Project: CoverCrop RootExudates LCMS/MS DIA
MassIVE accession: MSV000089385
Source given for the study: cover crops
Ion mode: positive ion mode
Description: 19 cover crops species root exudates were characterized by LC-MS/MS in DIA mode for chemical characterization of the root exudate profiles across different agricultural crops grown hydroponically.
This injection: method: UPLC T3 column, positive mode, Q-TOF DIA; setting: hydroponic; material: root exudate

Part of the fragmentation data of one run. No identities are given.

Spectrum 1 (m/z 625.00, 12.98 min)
(460.377 1.00)
(279.094 0.88)
(201.047 0.87)
(210.149 0.44)
(100.076 0.36)
(461.380 0.30)
(443.335 0.20)
(427.284 0.19)
(262.253 0.18)
(124.088 0.18)
(578.439 0.18)
(280.098 0.16)
(487.362 0.14)
(413.325 0.13)
(128.070 0.13)
(457.348 0.13)
(423.216 0.13)
(516.478 0.12)

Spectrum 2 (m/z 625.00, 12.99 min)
(460.377 1.00)
(279.095 0.57)
(201.047 0.53)
(210.150 0.42)
(461.380 0.29)
(100.076 0.28)
(124.088 0.14)
(427.285 0.14)
(443.335 0.14)
(578.439 0.13)
(262.253 0.13)
(128.071 0.13)
(516.478 0.12)
(280.099 0.11)
(575.505 0.10)
(182.155 0.10)
(487.361 0.10)
(474.393 0.10)

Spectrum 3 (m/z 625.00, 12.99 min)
(460.377 1.00)
(279.094 0.56)
(201.047 0.55)
(210.150 0.45)
(461.380 0.30)
(100.076 0.28)
(474.392 0.17)
(443.334 0.13)
(124.087 0.12)
(128.070 0.12)
(427.285 0.11)
(575.508 0.11)
(280.098 0.11)
(182.154 0.11)
(262.254 0.11)
(457.347 0.10)
(604.457 0.10)
(578.441 0.09)

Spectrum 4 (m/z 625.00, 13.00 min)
(460.377 1.00)
(279.094 0.65)
(201.047 0.56)
(210.149 0.44)
(100.076 0.32)
(461.380 0.28)
(604.455 0.26)
(474.391 0.25)
(575.507 0.17)
(443.334 0.16)
(124.088 0.15)
(280.098 0.14)
(423.215 0.12)
(457.350 0.12)
(304.209 0.12)
(128.070 0.12)
(605.457 0.11)
(427.286 0.11)

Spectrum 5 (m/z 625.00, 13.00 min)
(279.094 1.00)
(460.376 0.97)
(201.047 0.91)
(604.455 0.63)
(210.150 0.44)
(474.392 0.41)
(100.076 0.38)
(605.455 0.28)
(461.380 0.27)
(124.088 0.24)
(443.335 0.23)
(575.507 0.20)
(242.212 0.18)
(423.215 0.18)
(304.209 0.18)
(280.097 0.16)
(133.086 0.16)
(457.349 0.15)

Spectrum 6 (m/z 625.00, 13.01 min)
(201.047 1.00)
(279.094 0.94)
(604.455 0.93)
(460.377 0.57)
(100.076 0.44)
(474.392 0.42)
(605.456 0.40)
(210.149 0.27)
(443.334 0.26)
(124.088 0.26)
(304.210 0.25)
(423.215 0.22)
(575.507 0.21)
(280.098 0.19)
(461.381 0.18)
(242.212 0.18)
(487.362 0.18)
(457.349 0.16)

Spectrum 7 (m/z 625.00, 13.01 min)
(604.455 1.00)
(279.094 0.98)
(201.047 0.85)
(100.076 0.41)
(605.457 0.37)
(474.393 0.32)
(443.335 0.23)
(304.209 0.22)
(460.377 0.20)
(423.216 0.20)
(124.087 0.20)
(250.179 0.19)
(280.098 0.18)
(133.087 0.17)
(575.506 0.16)
(457.350 0.15)
(242.213 0.15)
(210.150 0.14)

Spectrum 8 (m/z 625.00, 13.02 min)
(279.094 1.00)
(201.047 0.91)
(604.456 0.87)
(100.076 0.43)
(605.457 0.36)
(250.178 0.28)
(474.393 0.24)
(443.334 0.21)
(423.216 0.21)
(124.087 0.19)
(280.097 0.19)
(304.208 0.17)
(457.351 0.17)
(546.415 0.17)
(413.323 0.16)
(487.362 0.15)
(133.086 0.15)
(308.238 0.14)

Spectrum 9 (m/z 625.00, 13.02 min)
(279.094 1.00)
(201.047 0.86)
(604.455 0.60)
(100.076 0.38)
(250.178 0.26)
(605.455 0.25)
(124.086 0.20)
(443.334 0.19)
(423.215 0.19)
(280.099 0.17)
(546.413 0.16)
(133.086 0.16)
(457.349 0.14)
(487.362 0.14)
(580.455 0.13)
(308.238 0.13)
(413.324 0.13)
(304.209 0.12)

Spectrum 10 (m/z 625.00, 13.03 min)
(279.094 1.00)
(201.047 0.94)
(100.076 0.42)
(604.455 0.36)
(250.179 0.27)
(124.088 0.24)
(423.216 0.23)
(443.334 0.20)
(605.454 0.20)
(546.415 0.20)
(133.087 0.19)
(280.098 0.18)
(457.348 0.17)
(580.455 0.16)
(487.360 0.15)
(308.238 0.15)
(284.238 0.15)
(427.284 0.14)

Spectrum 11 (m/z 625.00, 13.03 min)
(279.094 1.00)
(201.047 0.90)
(100.076 0.44)
(423.216 0.24)
(443.334 0.23)
(124.087 0.22)
(133.086 0.20)
(284.239 0.20)
(250.178 0.19)
(580.456 0.19)
(604.455 0.18)
(280.097 0.17)
(457.350 0.16)
(487.362 0.16)
(308.237 0.15)
(413.326 0.15)
(427.284 0.13)
(429.320 0.13)

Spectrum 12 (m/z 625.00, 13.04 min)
(279.094 1.00)
(201.047 0.96)
(100.076 0.47)
(423.215 0.25)
(443.334 0.23)
(124.088 0.21)
(280.098 0.21)
(580.454 0.20)
(133.087 0.19)
(308.238 0.18)
(457.349 0.18)
(284.238 0.16)
(487.361 0.16)
(399.309 0.14)
(318.222 0.14)
(301.076 0.13)
(429.318 0.13)
(427.286 0.13)

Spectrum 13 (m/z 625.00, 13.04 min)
(201.047 1.00)
(279.094 0.97)
(100.076 0.42)
(423.215 0.25)
(443.335 0.23)
(124.087 0.21)
(580.455 0.20)
(280.097 0.19)
(133.086 0.18)
(487.362 0.16)
(308.238 0.16)
(457.349 0.15)
(284.239 0.15)
(427.286 0.13)
(413.324 0.13)
(429.318 0.13)
(301.076 0.13)
(310.254 0.13)

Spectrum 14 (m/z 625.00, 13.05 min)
(279.094 1.00)
(201.047 1.00)
(100.076 0.38)
(423.215 0.24)
(443.334 0.22)
(124.087 0.19)
(280.097 0.19)
(133.086 0.18)
(580.455 0.17)
(308.237 0.16)
(487.361 0.15)
(457.349 0.13)
(376.357 0.12)
(310.254 0.12)
(413.325 0.12)
(575.506 0.12)
(399.309 0.12)
(301.077 0.11)

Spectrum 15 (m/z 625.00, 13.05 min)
(279.095 1.00)
(201.047 0.87)
(100.076 0.45)
(443.333 0.26)
(423.216 0.25)
(133.086 0.22)
(124.087 0.22)
(601.466 0.21)
(280.098 0.18)
(324.269 0.17)
(487.361 0.15)
(575.510 0.15)
(457.351 0.15)
(308.238 0.15)
(580.455 0.14)
(427.287 0.14)
(376.358 0.14)
(301.077 0.14)

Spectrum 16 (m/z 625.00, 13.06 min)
(279.094 1.00)
(201.047 0.96)
(100.077 0.47)
(601.465 0.46)
(443.329 0.27)
(423.216 0.26)
(446.361 0.25)
(124.087 0.21)
(575.508 0.20)
(133.087 0.20)
(280.098 0.18)
(602.471 0.16)
(182.118 0.16)
(324.269 0.15)
(618.472 0.15)
(308.238 0.15)
(310.254 0.13)
(457.348 0.13)

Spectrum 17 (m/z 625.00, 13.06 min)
(279.094 1.00)
(201.047 0.94)
(601.466 0.78)
(446.360 0.66)
(100.076 0.43)
(443.328 0.36)
(602.469 0.28)
(182.118 0.27)
(423.216 0.26)
(124.088 0.25)
(618.469 0.22)
(575.510 0.20)
(133.086 0.19)
(557.439 0.19)
(447.362 0.17)
(308.238 0.16)
(280.098 0.16)
(457.350 0.15)

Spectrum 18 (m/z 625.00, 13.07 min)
(601.465 1.00)
(446.360 0.98)
(279.094 0.83)
(201.047 0.74)
(182.118 0.41)
(100.076 0.38)
(602.469 0.35)
(443.320 0.30)
(447.365 0.28)
(557.439 0.28)
(618.470 0.23)
(423.216 0.21)
(124.087 0.18)
(133.086 0.17)
(280.097 0.16)
(575.509 0.15)
(441.298 0.13)
(100.040 0.12)

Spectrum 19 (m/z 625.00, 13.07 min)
(446.361 1.00)
(601.465 0.83)
(279.094 0.53)
(201.047 0.51)
(182.118 0.42)
(557.439 0.34)
(602.469 0.29)
(447.365 0.29)
(443.321 0.26)
(100.076 0.24)
(618.469 0.14)
(423.216 0.14)
(100.040 0.14)
(558.443 0.13)
(133.087 0.12)
(124.087 0.11)
(441.299 0.11)
(280.098 0.10)

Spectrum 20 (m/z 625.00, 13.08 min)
(446.361 1.00)
(601.466 0.74)
(557.439 0.48)
(279.094 0.41)
(201.047 0.40)
(182.118 0.40)
(447.364 0.29)
(602.469 0.25)
(443.319 0.19)
(100.076 0.18)
(558.442 0.15)
(513.413 0.13)
(100.040 0.11)
(423.216 0.10)
(474.392 0.10)
(441.298 0.09)
(133.087 0.09)
(124.088 0.09)

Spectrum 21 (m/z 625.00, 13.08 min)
(446.361 1.00)
(557.440 0.68)
(601.466 0.67)
(201.047 0.42)
(279.094 0.41)
(182.118 0.36)
(447.364 0.27)
(513.412 0.25)
(602.469 0.22)
(558.443 0.21)
(443.321 0.20)
(100.076 0.18)
(474.392 0.16)
(100.040 0.11)
(441.298 0.11)
(423.216 0.11)
(133.087 0.09)
(124.087 0.09)

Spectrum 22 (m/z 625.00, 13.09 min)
(557.440 1.00)
(446.361 0.92)
(601.466 0.63)
(513.413 0.54)
(279.094 0.49)
(201.047 0.45)
(182.118 0.32)
(558.443 0.31)
(447.364 0.27)
(474.392 0.26)
(100.076 0.22)
(602.469 0.22)
(443.323 0.20)
(514.416 0.16)
(441.299 0.16)
(469.386 0.15)
(423.215 0.14)
(124.088 0.10)

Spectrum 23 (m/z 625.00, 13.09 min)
(557.439 1.00)
(513.413 0.80)
(446.360 0.49)
(279.094 0.46)
(201.047 0.45)
(601.465 0.39)
(558.443 0.34)
(469.386 0.27)
(474.391 0.27)
(514.416 0.23)
(100.076 0.20)
(182.118 0.20)
(441.299 0.18)
(447.363 0.15)
(443.327 0.15)
(602.469 0.13)
(423.215 0.12)
(124.088 0.11)

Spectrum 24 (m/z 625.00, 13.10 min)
(513.413 1.00)
(557.439 0.82)
(469.387 0.47)
(279.095 0.46)
(201.047 0.44)
(514.416 0.29)
(474.393 0.25)
(558.443 0.25)
(446.361 0.25)
(100.076 0.21)
(441.298 0.19)
(601.465 0.19)
(443.332 0.13)
(470.390 0.12)
(425.359 0.12)
(423.216 0.11)
(124.087 0.09)
(182.118 0.09)

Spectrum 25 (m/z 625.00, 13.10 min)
(513.413 1.00)
(469.387 0.61)
(557.439 0.52)
(201.047 0.40)
(279.094 0.39)
(514.417 0.28)
(425.361 0.20)
(441.298 0.20)
(100.076 0.20)
(558.442 0.17)
(470.390 0.16)
(474.392 0.16)
(443.333 0.11)
(423.215 0.10)
(124.087 0.09)
(446.361 0.08)
(280.098 0.08)
(601.467 0.07)

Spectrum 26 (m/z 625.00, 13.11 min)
(513.413 1.00)
(469.387 0.83)
(279.094 0.43)
(201.047 0.43)
(425.360 0.34)
(557.439 0.32)
(514.417 0.28)
(441.298 0.22)
(470.390 0.20)
(100.076 0.20)
(443.334 0.11)
(558.445 0.11)
(474.393 0.10)
(423.215 0.10)
(124.087 0.09)
(426.363 0.08)
(280.097 0.08)
(310.255 0.07)

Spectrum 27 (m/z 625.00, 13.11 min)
(469.388 1.00)
(513.414 0.89)
(279.095 0.51)
(425.362 0.49)
(100.076 0.47)
(201.047 0.45)
(441.299 0.32)
(470.392 0.26)
(514.419 0.26)
(557.441 0.19)
(58.029 0.17)
(124.087 0.14)
(426.367 0.12)
(443.336 0.10)
(423.217 0.10)
(133.086 0.09)
(442.304 0.09)
(280.097 0.09)

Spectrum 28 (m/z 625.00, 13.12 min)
(469.387 1.00)
(513.413 0.71)
(425.361 0.65)
(279.094 0.58)
(441.298 0.57)
(201.047 0.55)
(100.076 0.28)
(470.390 0.24)
(514.417 0.19)
(618.470 0.18)
(426.364 0.15)
(443.332 0.14)
(442.301 0.13)
(310.253 0.12)
(124.087 0.11)
(423.215 0.11)
(519.403 0.10)
(280.097 0.10)

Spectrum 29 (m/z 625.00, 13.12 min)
(441.298 1.00)
(469.387 0.98)
(425.360 0.86)
(279.094 0.78)
(201.047 0.74)
(513.413 0.63)
(618.470 0.44)
(100.076 0.37)
(442.302 0.28)
(470.390 0.25)
(619.471 0.20)
(426.364 0.20)
(310.254 0.20)
(443.333 0.19)
(124.087 0.19)
(514.415 0.17)
(149.024 0.17)
(280.097 0.15)

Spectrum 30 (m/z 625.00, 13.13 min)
(441.298 1.00)
(279.094 0.56)
(201.047 0.55)
(618.471 0.49)
(425.360 0.47)
(469.386 0.47)
(513.412 0.28)
(100.076 0.28)
(442.301 0.26)
(619.472 0.19)
(443.330 0.16)
(149.024 0.15)
(310.253 0.14)
(124.087 0.13)
(519.403 0.13)
(575.509 0.12)
(426.363 0.11)
(470.390 0.11)

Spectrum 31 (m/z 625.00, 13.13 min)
(441.298 1.00)
(618.471 0.45)
(279.094 0.42)
(201.047 0.41)
(442.302 0.28)
(425.360 0.22)
(100.076 0.20)
(619.471 0.18)
(469.387 0.18)
(513.413 0.16)
(149.024 0.13)
(310.254 0.12)
(443.334 0.09)
(280.097 0.08)
(124.086 0.08)
(519.402 0.08)
(575.508 0.08)
(423.216 0.07)

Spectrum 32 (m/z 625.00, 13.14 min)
(441.298 1.00)
(618.470 0.37)
(279.094 0.33)
(201.047 0.31)
(442.302 0.27)
(100.076 0.16)
(619.471 0.15)
(149.024 0.14)
(513.412 0.11)
(425.359 0.10)
(443.333 0.09)
(310.253 0.09)
(124.087 0.07)
(469.386 0.07)
(448.376 0.07)
(280.098 0.06)
(519.403 0.06)
(575.507 0.06)

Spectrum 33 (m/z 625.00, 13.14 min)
(441.298 1.00)
(279.094 0.27)
(442.302 0.27)
(201.047 0.26)
(618.471 0.25)
(100.076 0.14)
(149.024 0.13)
(619.471 0.11)
(513.413 0.08)
(310.253 0.08)
(448.376 0.06)
(443.333 0.06)
(124.087 0.06)
(519.404 0.05)
(280.097 0.05)
(443.308 0.05)
(487.363 0.04)
(308.238 0.04)

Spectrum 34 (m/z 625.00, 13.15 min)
(441.298 1.00)
(279.094 0.26)
(442.301 0.26)
(201.047 0.23)
(618.470 0.14)
(149.024 0.12)
(100.076 0.12)
(619.470 0.07)
(513.414 0.07)
(443.332 0.06)
(124.088 0.06)
(310.253 0.05)
(443.309 0.05)
(301.076 0.05)
(519.402 0.05)
(280.097 0.04)
(487.360 0.04)
(501.386 0.04)

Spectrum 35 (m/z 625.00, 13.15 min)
(441.298 1.00)
(442.302 0.27)
(279.094 0.21)
(201.047 0.19)
(149.024 0.10)
(100.076 0.09)
(618.471 0.07)
(501.395 0.06)
(513.414 0.05)
(443.335 0.04)
(124.087 0.04)
(310.253 0.04)
(443.307 0.04)
(519.402 0.04)
(487.360 0.04)
(280.098 0.04)
(574.481 0.03)
(301.076 0.03)

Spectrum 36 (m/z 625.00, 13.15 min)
(441.298 1.00)
(442.302 0.27)
(279.094 0.19)
(201.047 0.18)
(149.024 0.11)
(100.077 0.10)
(460.377 0.06)
(501.398 0.05)
(513.414 0.04)
(124.087 0.04)
(443.333 0.04)
(443.307 0.04)
(474.393 0.04)
(310.254 0.04)
(519.401 0.03)
(280.098 0.03)
(301.075 0.03)
(502.392 0.03)

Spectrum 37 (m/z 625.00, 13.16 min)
(441.298 1.00)
(442.302 0.27)
(279.094 0.18)
(201.047 0.18)
(460.376 0.13)
(149.024 0.10)
(100.076 0.08)
(443.325 0.06)
(196.133 0.05)
(474.391 0.04)
(513.414 0.04)
(461.380 0.04)
(124.087 0.04)
(519.403 0.04)
(280.098 0.03)
(301.077 0.03)
(487.362 0.03)
(310.252 0.03)

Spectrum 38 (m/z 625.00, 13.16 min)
(441.298 1.00)
(442.301 0.26)
(460.376 0.22)
(279.095 0.17)
(201.047 0.15)
(149.024 0.11)
(100.076 0.08)
(443.319 0.07)
(196.134 0.07)
(461.379 0.06)
(114.055 0.05)
(474.393 0.04)
(124.088 0.04)
(471.310 0.03)
(519.402 0.03)
(457.351 0.03)
(310.253 0.03)
(301.076 0.03)

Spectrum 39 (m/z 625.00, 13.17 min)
(441.298 1.00)
(460.377 0.34)
(442.302 0.26)
(279.094 0.17)
(201.047 0.16)
(196.134 0.12)
(149.024 0.12)
(461.379 0.09)
(100.076 0.08)
(114.056 0.08)
(471.309 0.05)
(443.332 0.04)
(443.306 0.04)
(124.087 0.03)
(474.392 0.03)
(301.076 0.03)
(487.361 0.03)
(280.098 0.03)

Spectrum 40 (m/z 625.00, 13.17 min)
(441.298 1.00)
(460.377 0.39)
(442.301 0.27)
(279.094 0.17)
(201.047 0.17)
(196.134 0.14)
(149.024 0.12)
(461.380 0.12)
(114.055 0.09)
(100.076 0.09)
(471.309 0.06)
(443.332 0.04)
(124.087 0.03)
(519.405 0.03)
(280.098 0.03)
(310.254 0.03)
(443.304 0.03)
(474.395 0.03)

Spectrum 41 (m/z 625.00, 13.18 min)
(441.298 1.00)
(460.377 0.39)
(442.302 0.28)
(279.094 0.19)
(201.047 0.18)
(196.133 0.15)
(149.024 0.13)
(461.379 0.11)
(114.056 0.09)
(100.076 0.09)
(443.326 0.07)
(471.308 0.06)
(310.253 0.04)
(124.087 0.04)
(280.098 0.04)
(457.350 0.03)
(301.075 0.03)
(519.405 0.03)

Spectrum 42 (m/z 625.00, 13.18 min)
(441.298 1.00)
(460.377 0.32)
(442.301 0.26)
(279.094 0.22)
(201.047 0.18)
(149.024 0.14)
(196.134 0.12)
(461.380 0.09)
(100.076 0.08)
(114.055 0.07)
(471.308 0.05)
(443.306 0.04)
(301.076 0.04)
(280.098 0.04)
(124.087 0.04)
(469.387 0.04)
(443.333 0.04)
(310.254 0.03)

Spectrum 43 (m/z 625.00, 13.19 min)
(441.298 1.00)
(442.302 0.27)
(460.376 0.19)
(279.094 0.18)
(201.047 0.17)
(149.024 0.16)
(100.076 0.09)
(196.134 0.08)
(461.380 0.05)
(538.423 0.04)
(114.055 0.04)
(443.306 0.04)
(124.087 0.04)
(443.331 0.04)
(310.253 0.03)
(280.097 0.03)
(487.362 0.03)
(457.351 0.03)

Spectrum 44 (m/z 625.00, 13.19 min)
(441.298 1.00)
(442.302 0.26)
(279.094 0.17)
(149.024 0.16)
(201.047 0.16)
(460.377 0.09)
(100.076 0.09)
(538.423 0.05)
(443.332 0.04)
(196.134 0.04)
(301.076 0.04)
(443.304 0.04)
(124.087 0.04)
(280.097 0.03)
(310.252 0.03)
(457.349 0.03)
(487.361 0.03)
(366.374 0.03)

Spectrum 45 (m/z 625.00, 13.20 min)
(441.297 1.00)
(442.301 0.26)
(279.094 0.16)
(149.024 0.16)
(201.047 0.14)
(100.076 0.08)
(443.308 0.05)
(538.423 0.04)
(460.377 0.03)
(280.098 0.03)
(487.366 0.03)
(124.087 0.03)
(443.335 0.03)
(457.350 0.03)
(310.253 0.03)
(315.158 0.03)
(519.401 0.03)
(301.075 0.03)

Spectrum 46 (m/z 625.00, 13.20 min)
(441.298 1.00)
(442.302 0.27)
(149.024 0.16)
(279.094 0.14)
(201.047 0.14)
(100.076 0.07)
(443.309 0.05)
(538.423 0.03)
(124.087 0.03)
(443.333 0.03)
(441.511 0.03)
(315.158 0.03)
(310.253 0.02)
(487.364 0.02)
(457.350 0.02)
(280.097 0.02)
(301.075 0.02)
(519.404 0.02)

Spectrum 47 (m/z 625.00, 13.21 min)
(441.298 1.00)
(442.301 0.26)
(149.024 0.17)
(279.095 0.13)
(201.047 0.12)
(100.076 0.07)
(443.310 0.05)
(441.511 0.03)
(315.158 0.03)
(124.087 0.03)
(85.102 0.03)
(487.362 0.02)
(301.077 0.02)
(457.350 0.02)
(320.238 0.02)
(310.253 0.02)
(280.097 0.02)
(425.361 0.02)

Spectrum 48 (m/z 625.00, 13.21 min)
(441.298 1.00)
(442.302 0.27)
(149.024 0.18)
(279.094 0.13)
(201.047 0.13)
(100.076 0.07)
(443.311 0.05)
(124.088 0.03)
(441.511 0.03)
(85.102 0.03)
(355.070 0.03)
(301.076 0.03)
(280.098 0.02)
(457.351 0.02)
(488.408 0.02)
(310.253 0.02)
(71.086 0.02)
(315.158 0.02)

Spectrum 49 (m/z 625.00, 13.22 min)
(441.298 1.00)
(442.301 0.27)
(149.024 0.17)
(279.094 0.13)
(201.047 0.12)
(100.076 0.06)
(443.313 0.06)
(355.070 0.05)
(371.102 0.04)
(429.089 0.03)
(85.102 0.03)
(124.088 0.03)
(441.510 0.03)
(457.351 0.03)
(488.408 0.03)
(341.019 0.03)
(310.253 0.03)
(425.362 0.02)

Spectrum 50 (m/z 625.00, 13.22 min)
(441.298 1.00)
(442.301 0.26)
(149.024 0.17)
(279.094 0.12)
(201.047 0.12)
(355.070 0.08)
(371.101 0.07)
(100.076 0.06)
(429.089 0.05)
(341.018 0.05)
(443.309 0.05)
(281.052 0.03)
(445.121 0.03)
(441.511 0.03)
(488.406 0.03)
(356.071 0.03)
(266.999 0.03)
(223.065 0.03)

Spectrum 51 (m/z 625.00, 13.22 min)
(441.298 1.00)
(442.301 0.26)
(149.024 0.17)
(355.070 0.13)
(279.094 0.13)
(201.047 0.11)
(371.101 0.11)
(429.089 0.09)
(341.018 0.08)
(100.076 0.06)
(443.312 0.06)
(281.052 0.05)
(445.119 0.05)
(223.065 0.04)
(356.072 0.04)
(488.408 0.04)
(267.000 0.04)
(207.033 0.04)

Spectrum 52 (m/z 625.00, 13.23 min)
(441.298 1.00)
(442.301 0.27)
(149.024 0.18)
(355.071 0.15)
(371.101 0.13)
(279.094 0.11)
(201.047 0.11)
(429.088 0.10)
(341.018 0.10)
(100.076 0.07)
(445.120 0.06)
(281.052 0.06)
(223.064 0.05)
(443.309 0.05)
(488.406 0.04)
(372.102 0.04)
(356.070 0.04)
(207.033 0.04)

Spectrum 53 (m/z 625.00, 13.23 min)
(441.298 1.00)
(442.302 0.27)
(149.024 0.20)
(355.071 0.17)
(371.101 0.16)
(279.094 0.14)
(201.047 0.13)
(429.089 0.13)
(341.018 0.12)
(281.051 0.07)
(445.120 0.07)
(443.317 0.07)
(100.076 0.06)
(356.071 0.06)
(223.064 0.05)
(267.000 0.05)
(372.103 0.05)
(207.033 0.05)

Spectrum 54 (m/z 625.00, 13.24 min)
(441.298 1.00)
(442.301 0.27)
(149.024 0.21)
(355.071 0.18)
(371.102 0.15)
(279.094 0.14)
(201.047 0.14)
(429.089 0.12)
(341.019 0.11)
(281.052 0.08)
(445.120 0.07)
(100.076 0.07)
(340.358 0.07)
(356.071 0.06)
(266.999 0.05)
(223.064 0.05)
(207.033 0.05)
(372.102 0.05)

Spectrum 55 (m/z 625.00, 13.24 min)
(441.298 1.00)
(442.302 0.27)
(149.024 0.22)
(340.358 0.18)
(279.094 0.16)
(355.070 0.14)
(201.047 0.14)
(371.102 0.13)
(429.089 0.10)
(341.019 0.10)
(100.076 0.08)
(445.121 0.06)
(281.051 0.06)
(267.001 0.05)
(443.327 0.05)
(356.071 0.05)
(223.064 0.05)
(207.033 0.04)

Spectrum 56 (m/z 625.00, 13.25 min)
(441.298 1.00)
(340.358 0.40)
(442.302 0.26)
(149.024 0.23)
(279.094 0.17)
(201.047 0.15)
(355.070 0.11)
(371.101 0.10)
(341.361 0.09)
(429.090 0.08)
(100.076 0.08)
(341.019 0.07)
(281.051 0.05)
(284.295 0.05)
(445.120 0.05)
(366.373 0.04)
(512.374 0.04)
(356.070 0.04)

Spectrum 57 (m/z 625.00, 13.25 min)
(441.298 1.00)
(340.358 0.71)
(442.302 0.27)
(149.024 0.26)
(279.094 0.18)
(201.047 0.18)
(341.361 0.17)
(284.295 0.15)
(366.373 0.14)
(355.071 0.09)
(100.076 0.09)
(371.102 0.07)
(429.090 0.06)
(512.374 0.05)
(341.019 0.05)
(443.332 0.04)
(457.352 0.04)
(310.253 0.03)

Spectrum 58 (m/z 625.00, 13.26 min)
(441.298 1.00)
(340.358 0.94)
(284.295 0.37)
(366.374 0.34)
(149.024 0.27)
(442.301 0.27)
(341.361 0.22)
(201.047 0.17)
(279.094 0.16)
(367.377 0.09)
(100.076 0.08)
(285.299 0.07)
(512.375 0.05)
(443.332 0.04)
(355.071 0.04)
(371.102 0.04)
(457.348 0.04)
(310.254 0.04)

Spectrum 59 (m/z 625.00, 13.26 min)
(340.358 1.00)
(441.298 0.98)
(284.295 0.72)
(366.374 0.70)
(442.301 0.27)
(149.024 0.26)
(341.361 0.23)
(367.377 0.17)
(285.299 0.14)
(279.094 0.14)
(201.047 0.14)
(100.076 0.08)
(443.312 0.04)
(474.392 0.04)
(310.253 0.03)
(512.373 0.03)
(457.348 0.03)
(124.088 0.03)

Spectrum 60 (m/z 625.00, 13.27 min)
(284.295 1.00)
(366.374 0.95)
(441.298 0.87)
(340.358 0.70)
(367.377 0.24)
(149.024 0.24)
(442.301 0.23)
(285.299 0.20)
(341.361 0.16)
(279.094 0.13)
(201.047 0.12)
(474.392 0.08)
(100.076 0.06)
(443.318 0.06)
(210.149 0.04)
(457.349 0.03)
(368.380 0.03)
(310.253 0.03)

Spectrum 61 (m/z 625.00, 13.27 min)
(284.295 1.00)
(366.373 0.97)
(441.298 0.66)
(340.357 0.38)
(367.377 0.25)
(285.299 0.20)
(149.024 0.18)
(442.301 0.18)
(474.391 0.14)
(279.094 0.09)
(341.361 0.09)
(201.047 0.08)
(210.149 0.07)
(100.076 0.05)
(475.395 0.04)
(368.381 0.03)
(443.308 0.03)
(310.253 0.02)

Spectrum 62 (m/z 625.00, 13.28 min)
(284.295 1.00)
(366.373 0.96)
(441.298 0.56)
(474.392 0.41)
(367.377 0.26)
(285.299 0.20)
(210.149 0.19)
(149.024 0.16)
(442.301 0.15)
(475.395 0.12)
(340.358 0.11)
(279.094 0.09)
(201.047 0.08)
(100.076 0.06)
(128.071 0.05)
(452.411 0.04)
(368.381 0.03)
(182.154 0.03)

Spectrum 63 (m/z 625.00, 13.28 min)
(366.373 1.00)
(284.295 0.98)
(441.298 0.69)
(474.392 0.67)
(210.149 0.33)
(367.377 0.25)
(149.024 0.21)
(475.395 0.20)
(285.299 0.19)
(442.301 0.18)
(201.047 0.11)
(279.094 0.11)
(128.070 0.08)
(452.410 0.07)
(100.076 0.07)
(340.357 0.06)
(182.155 0.05)
(460.377 0.05)

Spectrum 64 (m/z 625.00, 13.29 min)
(474.392 1.00)
(441.298 0.89)
(366.373 0.88)
(284.295 0.87)
(210.149 0.46)
(475.395 0.28)
(149.024 0.28)
(442.301 0.25)
(367.376 0.20)
(279.094 0.17)
(285.299 0.17)
(201.047 0.15)
(128.071 0.12)
(100.076 0.11)
(452.410 0.09)
(460.376 0.08)
(182.154 0.08)
(211.152 0.06)

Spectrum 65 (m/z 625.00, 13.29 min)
(474.392 1.00)
(441.298 0.95)
(366.373 0.53)
(284.295 0.52)
(210.149 0.50)
(149.024 0.32)
(475.396 0.28)
(442.301 0.25)
(279.094 0.19)
(201.047 0.17)
(367.377 0.13)
(460.377 0.11)
(128.071 0.11)
(100.076 0.11)
(452.410 0.11)
(285.299 0.09)
(182.118 0.07)
(182.154 0.07)

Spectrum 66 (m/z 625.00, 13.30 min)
(441.299 1.00)
(474.392 0.77)
(210.149 0.39)
(149.024 0.35)
(366.374 0.27)
(442.301 0.27)
(284.295 0.25)
(475.396 0.22)
(279.094 0.20)
(201.047 0.20)
(100.076 0.12)
(460.376 0.12)
(128.071 0.09)
(452.410 0.09)
(182.118 0.08)
(367.378 0.06)
(182.155 0.06)
(211.153 0.05)

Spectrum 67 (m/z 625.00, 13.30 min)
(441.298 1.00)
(474.392 0.53)
(149.024 0.38)
(210.149 0.28)
(442.301 0.27)
(279.094 0.23)
(201.047 0.22)
(475.395 0.15)
(100.076 0.14)
(366.373 0.14)
(460.376 0.12)
(284.295 0.12)
(182.118 0.08)
(128.071 0.08)
(443.331 0.06)
(452.410 0.05)
(280.098 0.05)
(457.349 0.05)

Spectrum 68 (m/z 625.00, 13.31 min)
(441.298 1.00)
(149.024 0.42)
(279.094 0.29)
(474.392 0.28)
(201.047 0.27)
(442.302 0.25)
(210.149 0.16)
(100.076 0.16)
(366.374 0.12)
(460.377 0.11)
(475.396 0.08)
(443.332 0.07)
(182.118 0.07)
(124.087 0.05)
(280.096 0.05)
(284.296 0.05)
(533.419 0.05)
(128.070 0.05)

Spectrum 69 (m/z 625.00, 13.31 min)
(441.298 1.00)
(149.024 0.43)
(279.094 0.37)
(201.047 0.34)
(442.302 0.28)
(100.077 0.18)
(366.374 0.13)
(474.392 0.12)
(210.150 0.09)
(460.376 0.09)
(280.097 0.07)
(443.333 0.07)
(533.419 0.06)
(124.087 0.06)
(349.347 0.05)
(621.431 0.05)
(182.118 0.05)
(483.383 0.05)

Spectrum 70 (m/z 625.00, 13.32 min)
(441.298 1.00)
(149.024 0.49)
(201.047 0.43)
(279.094 0.42)
(442.302 0.26)
(100.076 0.23)
(366.374 0.17)
(621.435 0.10)
(280.097 0.08)
(443.333 0.08)
(124.087 0.07)
(349.347 0.07)
(483.383 0.07)
(533.416 0.06)
(457.349 0.06)
(474.392 0.06)
(460.375 0.06)
(487.362 0.06)

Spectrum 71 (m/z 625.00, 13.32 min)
(441.299 1.00)
(149.024 0.56)
(279.094 0.48)
(201.047 0.44)
(442.301 0.26)
(100.076 0.24)
(366.374 0.16)
(621.433 0.13)
(443.332 0.10)
(280.098 0.10)
(483.384 0.09)
(533.420 0.08)
(124.088 0.08)
(349.347 0.07)
(310.252 0.06)
(579.460 0.06)
(487.362 0.06)
(331.337 0.06)

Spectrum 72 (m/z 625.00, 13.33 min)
(441.298 1.00)
(149.024 0.56)
(279.094 0.45)
(201.047 0.43)
(442.302 0.27)
(100.076 0.23)
(621.433 0.13)
(366.374 0.11)
(443.334 0.10)
(280.098 0.08)
(533.421 0.08)
(483.385 0.07)
(124.087 0.07)
(579.461 0.07)
(310.254 0.06)
(322.254 0.05)
(399.309 0.05)
(457.350 0.05)

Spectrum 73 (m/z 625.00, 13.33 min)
(441.298 1.00)
(149.024 0.60)
(279.094 0.42)
(201.047 0.38)
(442.302 0.26)
(100.076 0.21)
(621.434 0.16)
(443.331 0.12)
(579.461 0.08)
(124.088 0.07)
(280.097 0.07)
(318.226 0.07)
(366.373 0.07)
(533.417 0.06)
(310.255 0.06)
(322.254 0.05)
(457.351 0.05)
(399.310 0.05)

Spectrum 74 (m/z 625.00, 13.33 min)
(441.298 1.00)
(149.024 0.62)
(279.094 0.44)
(201.047 0.43)
(442.302 0.26)
(100.076 0.24)
(621.434 0.16)
(318.225 0.12)
(533.420 0.09)
(280.098 0.08)
(443.325 0.08)
(124.087 0.08)
(579.462 0.07)
(310.253 0.06)
(457.351 0.06)
(227.201 0.06)
(487.361 0.06)
(320.235 0.06)
